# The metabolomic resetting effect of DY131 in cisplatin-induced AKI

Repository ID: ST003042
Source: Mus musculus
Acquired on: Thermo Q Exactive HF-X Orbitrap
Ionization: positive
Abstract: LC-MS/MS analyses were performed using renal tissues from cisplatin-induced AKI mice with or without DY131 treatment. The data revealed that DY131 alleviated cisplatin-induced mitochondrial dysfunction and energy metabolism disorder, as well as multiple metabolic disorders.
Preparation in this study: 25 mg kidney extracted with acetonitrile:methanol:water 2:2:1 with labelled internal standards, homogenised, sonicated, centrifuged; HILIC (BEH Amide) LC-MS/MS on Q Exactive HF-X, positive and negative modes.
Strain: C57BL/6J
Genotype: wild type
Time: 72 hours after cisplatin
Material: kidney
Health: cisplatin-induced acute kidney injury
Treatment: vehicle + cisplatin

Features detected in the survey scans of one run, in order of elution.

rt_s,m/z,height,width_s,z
486,423.0,1.9e4,7,-
486,189.0,1.7e4,8,-
487,305.1,4.0e5,5,1
487,290.1,1.5e5,4,-
487,321.1,1.4e5,6,1
487,335.1,1.3e5,7,-
487,320.1,5.2e4,6,-
487,303.0,5.1e4,5,-
487,444.0,4.2e4,7,-
487,445.1,4.2e4,4,-
487,628.1,3.6e4,6,-
487,856.1,3.2e4,8,-
487,207.2,2.6e4,28,-
487,82.1,2.4e4,18,-
487,85.1,2.3e4,17,-
487,319.0,1.6e4,8,-
487,217.1,1.5e4,4,-
488,263.1,2.9e5,4,-
488,380.1,5.4e4,4,-
488,256.3,4.7e4,4,-
488,177.1,2.1e4,5,-
489,292.1,3.0e5,5,-
489,188.1,1.8e4,7,-
489,197.1,1.4e4,6,-
490,328.2,2.8e4,12,-
490,191.2,2.0e4,25,-
490,243.1,1.9e4,5,-
491,228.2,4.2e4,20,-
492,405.2,3.0e5,4,-
492,405.0,4.3e4,5,-
492,200.1,3.0e4,6,-
492,217.1,1.9e4,4,-
493,425.0,2.3e5,7,1
493,443.0,8.3e4,5,-
493,229.1,3.3e4,5,-
493,181.2,2.9e4,27,-
493,375.2,2.0e4,7,-
493,441.0,7.4e4,13,-
493,198.1,6.1e4,5,-
493,238.0,4.8e4,6,-
493,221.0,4.5e4,7,-
493,172.1,3.6e4,29,-
493,213.1,1.9e4,18,-
494,276.2,1.9e5,8,-
494,225.2,9.0e4,16,-
494,204.1,6.0e4,5,-
494,239.1,5.2e4,7,-
495,399.1,1.7e5,12,-
496,389.1,1.2e5,10,-
496,366.1,6.4e4,7,-
496,105.1,2.4e4,6,-
497,99.0,3.1e5,9,-
497,166.0,1.7e5,9,-
497,140.1,5.4e4,18,-
497,419.3,4.0e4,21,-
498,240.1,2.8e5,16,-
498,235.1,2.2e5,6,-
498,427.1,1.7e5,6,-
498,140.0,1.5e5,10,-
498,381.0,1.5e5,6,-
498,261.1,9.5e4,7,-
498,139.1,6.7e4,47,-
498,108.1,6.3e4,158,-
499,183.4,3.0e5,8,-
499,184.8,2.8e5,10,-
499,342.0,7.5e4,9,-
500,340.0,1.6e5,11,-
500,319.2,7.1e4,7,-
500,155.1,5.1e4,36,-
501,405.0,3.2e5,4,-
501,238.1,2.1e5,6,-
501,288.2,1.5e5,4,-
501,203.0,4.1e4,5,-
502,264.0,1.4e5,11,-
502,312.0,1.2e5,4,-
502,212.2,7.9e4,27,-
502,277.1,6.2e4,22,-
502,816.1,5.1e4,4,-
502,85.1,3.2e4,112,-
503,378.0,2.9e5,5,-
503,407.2,3.7e4,7,-
504,318.2,1.7e5,6,-
504,395.1,4.3e4,4,-
504,284.2,4.1e4,4,-
505,209.2,5.3e4,44,-
505,256.3,5.2e4,33,-
505,470.1,3.8e4,4,-
505,527.1,3.2e4,7,-
506,288.3,1.8e5,9,-
506,508.0,1.0e5,5,-
506,200.1,3.3e4,11,-
507,550.0,2.2e5,4,-
507,414.2,2.9e4,9,-
507,173.1,2.1e4,116,-
508,256.1,1.9e5,10,1
508,254.0,1.6e5,5,-
508,708.3,3.7e4,5,-
508,284.2,2.9e4,19,-
508,150.1,2.7e4,18,-
508,460.0,2.4e4,5,-
